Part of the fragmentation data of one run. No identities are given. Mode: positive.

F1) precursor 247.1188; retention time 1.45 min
59.0816:3
93.0826:3
96.0363:3
124.0871:12
175.0745:7
224.9273:24
247.1189:100

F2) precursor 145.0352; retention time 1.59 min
84.9599:100
97.0077:4
102.9703:20
120.9808:9
121.9662:14
122.0193:72

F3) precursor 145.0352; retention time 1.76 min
84.9598:100
97.0076:5
102.9703:22
120.9808:9
121.9662:14
122.0193:76

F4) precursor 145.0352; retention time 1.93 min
84.9598:100
97.0077:7
102.9703:22
120.9809:8
121.9662:19
122.0193:93

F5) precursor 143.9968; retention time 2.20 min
56.9653:5
70.0129:6
79.0181:41
84.9598:100
88.0232:19
102.9703:21
120.0237:8
120.9809:9
121.9662:8
122.0193:26

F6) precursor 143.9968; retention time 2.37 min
56.9653:7
70.0129:9
79.0181:60
84.9598:100
88.0233:32
97.0077:4
102.9703:21
120.0237:9
120.9809:8
121.9663:10
122.0193:28

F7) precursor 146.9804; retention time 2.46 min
64.9277:16
69.0338:12
84.9598:13
88.9526:13
97.0075:19
105.9538:8
120.0235:7
122.0190:14
123.0228:9
123.9645:100
124.0150:61
130.0079:8
142.0254:8

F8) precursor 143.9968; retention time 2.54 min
56.9653:10
70.0129:13
79.0181:81
84.9598:100
88.0232:42
97.0077:4
102.9703:21
120.0236:10
120.9809:8
121.9662:11
122.0193:29

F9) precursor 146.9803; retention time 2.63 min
64.9276:17
69.0339:11
78.9974:5
84.9598:11
88.9528:11
97.0079:18
105.9537:9
122.0192:16
123.0227:7
123.9645:100
124.0150:52
130.0081:6
142.0254:6

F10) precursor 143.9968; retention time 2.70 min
56.9653:10
70.0129:18
79.0181:100
84.9598:88
88.0232:47
102.9703:20
120.0237:9
120.9809:8
121.9662:13
122.0193:29

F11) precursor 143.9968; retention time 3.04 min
56.9653:8
70.0129:17
79.0181:100
84.9599:48
88.0233:49
102.9703:11
120.0237:5
120.9809:4
121.9663:9
122.0193:19

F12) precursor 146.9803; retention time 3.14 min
64.9276:12
69.0339:10
84.9598:9
88.9527:8
97.0078:10
105.9539:8
122.0193:10
123.0226:5
123.9645:100
124.0150:45
142.0257:6
146.9808:4

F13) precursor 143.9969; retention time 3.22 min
56.9653:9
70.0129:17
79.0181:100
84.9598:40
88.0232:44
102.9703:9
120.0238:5
121.9662:11
122.0193:19

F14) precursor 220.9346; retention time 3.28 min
90.9767:100
174.9846:25
175.0279:5
198.0003:14
198.0172:4

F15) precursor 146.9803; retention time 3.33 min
64.9276:14
69.0338:6
83.0129:4
84.9598:10
88.9525:6
97.0076:7
105.9537:7
122.0191:9
123.0226:5
123.9644:100
124.0149:44
142.0250:5
146.9802:4

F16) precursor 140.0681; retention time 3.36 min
56.9653:82
74.0967:60
97.9914:6
114.0889:6
116.0021:3
116.9657:17
140.0682:100

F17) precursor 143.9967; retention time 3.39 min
56.9652:8
70.0128:17
79.0180:100
84.9598:34
88.0232:45
102.9702:7
121.9661:11
122.0192:16

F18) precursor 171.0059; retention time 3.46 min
87.0441:9
99.0032:11
107.9501:5
122.0191:64
130.9661:7
132.0035:21
148.9768:13
149.9403:8
150.0141:100

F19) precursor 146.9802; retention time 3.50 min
64.9276:16
69.0337:7
83.0130:4
84.9599:7
88.9526:5
97.0077:5
105.9538:6
122.0191:7
123.0227:5
123.9644:100
124.0149:35

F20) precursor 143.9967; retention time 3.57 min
56.9652:9
70.0128:17
79.0180:100
84.9598:28
88.0232:47
102.9702:6
121.9661:10
122.0192:14

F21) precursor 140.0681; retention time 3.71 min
56.9653:71
74.0966:59
97.9914:5
114.0889:6
116.0019:3
116.9653:12
116.9722:3
140.0682:100

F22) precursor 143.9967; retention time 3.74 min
56.9652:9
70.0128:19
79.0180:100
84.9598:25
88.0232:44
102.9702:5
121.9661:10
122.0192:13

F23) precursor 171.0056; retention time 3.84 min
87.0442:11
99.0032:13
122.0192:65
130.9664:6
132.0035:21
148.9771:11
149.9404:6
150.0143:100

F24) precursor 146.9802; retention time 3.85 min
64.9276:16
69.0337:5
84.9597:7
97.0076:4
105.9537:7
122.0189:6
123.9644:100
124.0149:33

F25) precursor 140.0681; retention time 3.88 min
56.9652:100
74.0966:57
97.9912:5
114.0889:4
116.9653:10
140.0681:99

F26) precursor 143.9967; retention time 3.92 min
56.9652:8
70.0128:17
79.0180:100
84.9598:21
88.0232:45
102.9702:4
121.9661:9
122.0192:10

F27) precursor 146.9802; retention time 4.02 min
64.9276:16
83.0129:4
84.9596:6
105.9537:9
122.0191:7
123.9644:100
124.0149:32

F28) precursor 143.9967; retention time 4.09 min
56.9652:8
70.0128:19
79.0180:100
84.9597:15
88.0232:44
121.9661:9
122.0192:9

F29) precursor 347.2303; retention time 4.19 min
52.9442:3
68.0881:2
77.0845:3
80.9481:16
186.2055:2
248.8673:3
320.6913:4
333.3195:3
347.2303:100

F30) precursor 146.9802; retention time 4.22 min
64.9276:15
69.0337:5
83.0130:5
84.9598:5
105.9537:7
122.0190:6
123.9644:100
124.0149:27

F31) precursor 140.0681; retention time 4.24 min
56.9653:91
74.0967:58
97.9913:6
114.0890:6
116.9653:7
140.0682:100

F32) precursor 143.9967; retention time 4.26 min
56.9652:9
70.0128:18
79.0180:100
84.9598:14
88.0232:41
121.9661:8
122.0192:7

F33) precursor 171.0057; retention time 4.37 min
87.0441:13
99.0033:11
122.0192:59
130.9665:5
132.0036:21
148.9771:8
149.9405:6
150.0143:100

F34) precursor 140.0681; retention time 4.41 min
56.9653:100
74.0967:59
97.9914:5
114.0888:6
116.9647:4
116.9734:4
140.0682:97

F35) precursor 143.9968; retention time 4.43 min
56.9652:8
70.0128:18
79.0180:100
84.9598:13
88.0232:44
121.9661:10
122.0192:8

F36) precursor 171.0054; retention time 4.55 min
87.0442:15
99.0032:11
122.0192:60
132.0036:23
148.9769:9
149.9405:8
150.0143:100

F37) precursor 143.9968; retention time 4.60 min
56.9652:8
70.0128:18
79.0180:100
84.9597:11
88.0232:43
121.9661:10
122.0192:7

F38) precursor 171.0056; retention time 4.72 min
87.0442:14
99.0033:9
122.0193:57
132.0036:22
148.9769:8
149.9407:7
150.0143:100

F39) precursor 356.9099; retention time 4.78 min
80.9480:8
90.9766:100
110.0114:5
122.0351:5
136.1488:5
140.0685:6
158.9641:5
220.9347:56
288.9220:19
354.3716:5

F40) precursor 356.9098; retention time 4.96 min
80.9481:7
90.9767:100
98.8886:4
220.9350:55
284.2414:6
288.9206:19

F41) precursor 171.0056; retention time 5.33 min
87.0441:24
90.9033:6
99.0033:10
122.0192:65
131.9296:5
132.0035:22
138.0328:5
147.0385:4
148.9765:8
149.9404:13
150.0142:100

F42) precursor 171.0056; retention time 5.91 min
87.0441:38
90.9033:7
99.0033:9
122.0193:59
131.9300:9
132.0037:22
148.9775:9
149.9404:21
150.0142:100

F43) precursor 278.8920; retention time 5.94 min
80.9480:100
90.9766:14
107.9664:21
149.0236:34
213.9224:7
259.2941:4

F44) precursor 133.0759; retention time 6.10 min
56.9653:5
77.0131:6
79.9967:4
86.0965:15
88.0043:14
88.0228:9
89.0020:100
90.0008:26
90.0196:8
97.0096:9
98.0073:60
99.0061:16
117.9595:26
118.9674:5
133.0760:29

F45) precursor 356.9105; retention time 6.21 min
80.9481:14
90.9766:100
220.9345:44
288.9218:17

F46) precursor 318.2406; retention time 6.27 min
80.9483:8
113.0598:62
127.9635:7
256.2908:7
318.2400:100

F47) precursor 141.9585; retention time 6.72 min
56.9653:9
70.0129:16
79.0180:100
88.0232:51
113.9638:5

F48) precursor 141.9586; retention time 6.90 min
56.9652:8
70.0128:17
79.0180:100
88.0232:50
113.9637:5

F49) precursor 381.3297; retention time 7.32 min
80.9479:9
90.9766:6
103.9990:3
107.9672:8
120.8875:4
129.0482:14
145.0430:20
223.9416:3
244.0408:5
363.3213:6
381.3300:100

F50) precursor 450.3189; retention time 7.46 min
56.0058:5
80.9480:12
90.9767:37
92.9532:6
107.9668:11
160.0945:7
342.7988:7
360.3231:36
450.3197:100

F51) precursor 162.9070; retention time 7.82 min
90.9770:17
105.0333:100
113.9636:20
120.0543:12
121.0778:14
122.0714:16

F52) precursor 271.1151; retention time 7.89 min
57.0703:12
71.9564:7
80.9481:10
81.0703:8
82.9451:8
124.0872:10
135.0027:11
184.8884:28
262.1755:8
271.1157:100

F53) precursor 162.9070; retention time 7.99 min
105.0338:100
113.9641:29
116.0705:29
151.8527:29

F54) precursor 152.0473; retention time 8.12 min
59.0734:5
78.9990:7
87.0041:8
88.0043:100
89.0020:22
97.0096:56
98.0073:11
100.0142:17
111.0203:24
112.0182:5
115.9641:21
117.9594:5
133.9747:12
138.9802:10
152.0472:15

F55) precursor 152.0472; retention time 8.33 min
78.9990:6
87.0041:9
88.0043:100
89.0020:22
97.0096:59
98.0072:12
100.0143:15
111.0202:20
112.0180:5
115.9640:20
117.9595:5
133.9746:14
138.9801:13
152.0470:9

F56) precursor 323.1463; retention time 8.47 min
50.0593:5
90.9766:10
95.0862:7
107.9668:13
153.0852:7
184.8882:9
186.8876:9
246.0479:7
323.1461:100

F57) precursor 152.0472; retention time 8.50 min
78.9989:7
87.0041:8
88.0043:100
89.0020:23
97.0096:59
98.0073:13
100.0142:21
111.0202:27
112.0178:6
115.9641:19
116.9719:4
117.9593:4
133.9746:12
138.9800:13
152.0472:8

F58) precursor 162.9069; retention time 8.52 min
102.8521:29
105.0332:100
113.9648:32
114.0969:27
116.0702:31
122.0711:37

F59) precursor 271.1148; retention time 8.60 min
89.0156:5
135.0032:8
148.0863:7
160.0425:4
180.0908:5
184.8891:79
185.8891:9
230.1411:7
271.1151:100

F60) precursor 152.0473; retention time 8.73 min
59.0735:6
73.0287:5
87.0041:9
88.0043:100
89.0019:24
97.0096:57
98.0072:13
100.0143:14
111.0203:24
112.0176:5
115.9641:21
117.9595:4
133.9746:12
138.9800:11
152.0471:22

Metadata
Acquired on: Q Exactive
Run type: blank
Title: SEED - Fpr1
Accession: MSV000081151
